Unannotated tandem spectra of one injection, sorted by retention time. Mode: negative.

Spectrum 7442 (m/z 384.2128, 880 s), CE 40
59.014 100
60.017 12
61.018 8
104.021 7
279.232 5
306.182 3
320.381 2
324.194 11

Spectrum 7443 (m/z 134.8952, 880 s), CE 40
99.926 6
117.920 1
120.977 3
134.895 100

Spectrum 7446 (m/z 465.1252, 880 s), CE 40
59.014 20
99.927 10
116.929 80
128.035 5
142.926 18
233.912 11
234.918 14
236.863 9
237.870 13
251.923 24
261.942 8
302.304 20
343.137 7
406.095 11
421.118 66
422.119 10
457.234 6
465.126 100

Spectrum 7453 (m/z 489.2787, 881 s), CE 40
267.081 8
283.111 100
300.077 4
302.287 3

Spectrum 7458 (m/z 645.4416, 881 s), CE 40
64.894 17
78.959 18
96.961 100
365.199 47

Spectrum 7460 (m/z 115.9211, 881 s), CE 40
99.926 38
100.926 1
115.921 100

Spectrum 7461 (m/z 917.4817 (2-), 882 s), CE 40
126.056 5
138.056 3
142.051 4
150.056 2
154.051 3
168.067 2
170.046 2
290.089 28
291.091 2
308.298 2
581.186 2
888.637 2
895.979 2
917.481 100
1253.774 2
1544.460 1
1544.875 16
1545.865 12

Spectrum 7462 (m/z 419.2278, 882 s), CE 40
97.932 8
149.117 9
172.025 9
204.120 9
235.875 8
249.929 10
281.971 10
405.214 100
419.228 74

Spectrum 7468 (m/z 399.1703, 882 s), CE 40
154.948 100
172.958 8
381.161 4
383.141 2
399.171 10

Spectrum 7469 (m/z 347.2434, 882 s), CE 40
59.014 100
78.928 19
80.961 23
101.133 20
119.935 19

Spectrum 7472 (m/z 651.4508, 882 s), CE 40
59.014 4
111.870 4
217.756 4
285.262 5
302.291 7
313.988 5
329.249 100
488.210 4
625.152 5

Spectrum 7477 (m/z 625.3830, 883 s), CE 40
210.956 7
303.232 8
363.150 30
365.129 7
381.160 100
625.383 21

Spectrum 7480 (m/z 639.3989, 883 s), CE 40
59.014 3
78.959 5
101.025 11
129.894 2
208.977 3
224.972 4
256.239 3
329.193 2
363.150 31
379.143 6
395.176 100
395.235 4
579.203 4
623.362 2
639.400 26

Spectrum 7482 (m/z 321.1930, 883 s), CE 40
74.991 5
76.970 52
93.002 2
94.981 7
96.960 25
134.994 5
136.974 3
149.010 2
150.989 9
152.969 4
161.010 1
287.151 7
303.182 45
304.184 2
305.161 7
321.191 100

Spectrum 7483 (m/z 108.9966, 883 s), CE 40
60.975 7
76.970 100
90.986 7
94.981 28
108.997 30

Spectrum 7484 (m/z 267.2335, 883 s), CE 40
267.166 1
267.234 100
267.303 1
267.320 1

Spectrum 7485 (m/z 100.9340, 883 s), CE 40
99.906 1
99.926 100
100.926 17
100.934 30
101.061 17

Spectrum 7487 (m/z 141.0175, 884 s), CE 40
51.136 18
59.014 100
81.143 19
123.347 18

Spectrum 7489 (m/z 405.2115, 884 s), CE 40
232.128 14
302.302 45
323.192 21
365.215 15
391.195 54
405.214 100

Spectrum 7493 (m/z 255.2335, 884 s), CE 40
255.150 1
255.234 100
255.285 1
255.298 2

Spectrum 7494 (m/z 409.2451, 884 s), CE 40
59.014 27
78.959 50
96.970 6
116.872 3
143.138 3
152.996 100
172.941 3
236.027 3
302.297 10
349.223 4
373.314 2
405.923 3

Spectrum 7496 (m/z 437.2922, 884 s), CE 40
59.014 100
78.959 44
122.910 22
152.996 39
255.235 34
277.327 28

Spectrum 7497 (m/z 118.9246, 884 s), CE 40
99.926 1
101.925 8
102.930 1
118.925 100

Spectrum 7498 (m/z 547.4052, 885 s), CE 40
80.955 2
101.122 2
120.013 2
134.995 7
136.974 4
149.010 4
152.924 2
287.152 8
302.302 4
303.182 63
321.194 6
355.155 2
531.372 3
547.405 100

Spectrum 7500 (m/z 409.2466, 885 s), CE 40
59.014 14
78.959 51
96.970 5
115.921 3
152.996 100
171.007 4
255.235 3

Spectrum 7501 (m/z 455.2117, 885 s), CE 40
59.014 100
302.281 53
302.317 27
403.164 18
407.424 19
435.204 18
437.199 21
444.182 18

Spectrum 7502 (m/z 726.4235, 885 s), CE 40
64.081 22
78.959 48
115.921 34
128.120 20
139.040 32
152.996 23
255.234 100
359.369 22
480.316 26
652.382 54

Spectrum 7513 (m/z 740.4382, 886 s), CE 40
59.014 25
78.959 52
109.066 100
149.121 36
152.981 32
176.159 34
255.234 82
396.786 26
666.397 48

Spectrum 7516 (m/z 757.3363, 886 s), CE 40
115.921 100
130.945 43
150.858 19
173.923 16
302.279 36
309.281 38

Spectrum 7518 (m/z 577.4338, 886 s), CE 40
255.234 100

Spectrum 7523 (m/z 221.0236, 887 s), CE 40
89.002 11
198.935 3
203.012 2
221.024 100

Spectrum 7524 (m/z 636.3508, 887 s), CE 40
59.014 100
69.988 7
141.017 68
158.885 6
177.195 7
232.112 7
255.233 8
630.064 6

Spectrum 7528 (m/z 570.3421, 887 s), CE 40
66.903 19
78.959 95
83.882 18
114.151 20
152.996 100
187.048 19
255.234 55
302.292 45
397.321 20
407.953 17
409.235 88
435.252 22

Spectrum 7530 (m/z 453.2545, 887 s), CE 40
59.014 100
78.960 6
85.101 5
149.010 7
255.235 14
256.238 31
302.303 24
303.181 8
393.232 18

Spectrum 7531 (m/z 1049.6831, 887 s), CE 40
78.959 14
152.996 2
168.044 3
224.069 7
255.234 93
255.280 2
302.273 3
480.231 3
480.311 100
554.345 5

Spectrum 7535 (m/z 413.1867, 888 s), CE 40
99.051 3
154.947 22
168.964 100
186.974 8
244.262 3
363.156 4
381.161 4
413.185 12

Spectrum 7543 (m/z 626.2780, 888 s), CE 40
100.934 6
115.921 100
130.945 54
210.956 3
302.272 6
302.315 5
363.150 11
364.152 12
365.129 2
366.128 3
381.160 26
382.161 34

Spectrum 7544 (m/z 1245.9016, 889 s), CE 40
224.070 4
255.234 100
302.289 6
480.310 83
750.565 5

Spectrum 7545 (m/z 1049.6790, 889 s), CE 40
78.959 14
101.129 3
197.131 3
198.146 3
224.070 8
255.234 94
428.669 4
480.310 100
554.341 8
685.340 4
714.569 3
782.459 3
873.728 4

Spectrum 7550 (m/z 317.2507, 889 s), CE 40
116.929 100
265.039 43
302.305 83
317.248 74

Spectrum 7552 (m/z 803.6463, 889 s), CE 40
255.234 100
547.405 4

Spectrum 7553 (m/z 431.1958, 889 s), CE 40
59.014 58
78.959 3
89.926 3
90.934 4
116.929 7
142.925 7
152.997 3
160.936 6
175.023 5
175.814 2
209.045 3
255.234 100
302.276 7
303.754 3
360.185 5
376.298 2
404.171 6
431.196 72

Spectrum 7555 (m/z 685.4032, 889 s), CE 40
78.960 6
212.217 7
302.307 28
363.149 25
365.125 8
381.160 100
423.114 9
441.123 14
441.959 8
459.135 13
625.383 56
640.058 8

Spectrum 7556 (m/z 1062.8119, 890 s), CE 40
78.960 15
88.063 4
115.921 7
123.112 3
224.071 5
255.234 100
259.244 4
281.250 41
303.233 66
305.249 5
329.251 4
472.004 3
506.324 7
792.557 100
1046.692 3

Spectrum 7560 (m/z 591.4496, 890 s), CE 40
255.234 100

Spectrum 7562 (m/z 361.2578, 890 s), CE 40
78.049 3
104.021 7
105.018 100
255.234 65
302.272 6
302.311 8
327.271 4

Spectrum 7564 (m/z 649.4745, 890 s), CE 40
137.107 2
174.070 2
255.234 100
255.265 3
302.284 10
393.230 2
527.143 2
590.837 2

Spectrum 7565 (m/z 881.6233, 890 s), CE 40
78.959 6
91.097 3
210.956 8
242.952 3
255.235 7
363.150 31
365.128 6
381.160 100
625.383 75
635.311 3
692.706 3

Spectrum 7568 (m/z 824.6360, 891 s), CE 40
58.953 4
255.234 93
256.237 13
302.305 6
329.248 6
462.069 4
480.306 6
759.204 5
824.634 100

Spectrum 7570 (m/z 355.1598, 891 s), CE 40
51.930 3
77.022 5
99.926 49
115.921 28
116.929 100
154.867 3
255.235 4
311.275 8
355.159 91

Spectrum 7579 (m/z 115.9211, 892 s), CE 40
99.926 38
100.926 1
115.921 100

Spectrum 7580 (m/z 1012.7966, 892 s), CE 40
78.959 7
97.006 3
135.130 4
141.150 3
253.218 9
255.234 100
279.235 36
281.250 5
302.286 11
351.852 3
436.415 3
462.303 4
742.541 63

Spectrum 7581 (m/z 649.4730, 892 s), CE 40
65.032 3
81.042 4
241.069 3
255.234 100
255.264 5
265.950 4
302.301 14
373.239 4
601.181 3

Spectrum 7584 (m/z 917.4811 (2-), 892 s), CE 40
126.057 5
138.057 3
142.051 3
150.057 1
154.052 4
168.067 2
170.047 2
229.366 1
229.489 1
283.264 1
290.089 23
291.092 2
302.282 3
308.297 2
895.989 1
917.482 100
1544.871 13
1545.866 10

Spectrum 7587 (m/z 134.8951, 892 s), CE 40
55.056 1
93.035 1
99.926 6
120.977 1
134.895 100

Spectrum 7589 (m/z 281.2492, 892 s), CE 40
281.156 1
281.249 100
281.306 1
281.322 1

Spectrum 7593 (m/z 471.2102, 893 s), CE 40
78.035 5
80.878 5
86.970 6
208.977 60
210.956 39
212.935 10
226.988 100
244.998 7
302.275 13
302.315 12
354.989 6
363.151 28
381.160 83
471.211 25

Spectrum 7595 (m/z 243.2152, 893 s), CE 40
58.999 2
73.092 2
82.069 3
129.914 2
141.929 8
142.925 22
227.184 11
243.216 100

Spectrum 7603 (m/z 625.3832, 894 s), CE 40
210.956 6
212.935 2
302.275 3
302.314 2
363.150 33
365.129 8
381.160 100
381.218 2
625.382 21

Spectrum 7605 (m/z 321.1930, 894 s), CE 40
60.931 2
74.991 4
76.970 47
94.981 10
108.997 2
112.120 2
134.994 4
136.973 2
150.989 8
152.969 2
215.226 2
260.268 2
287.151 5
302.287 3
303.182 42
304.182 2
305.161 7
321.193 100

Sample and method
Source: Mus musculus
MS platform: Thermo Q Exactive HF hybrid Orbitrap
Strain: C57 (wild-type control for Shank3b)
Material: anterior cingulate cortex
Genotype: wild type
Run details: treatment: WT
Title: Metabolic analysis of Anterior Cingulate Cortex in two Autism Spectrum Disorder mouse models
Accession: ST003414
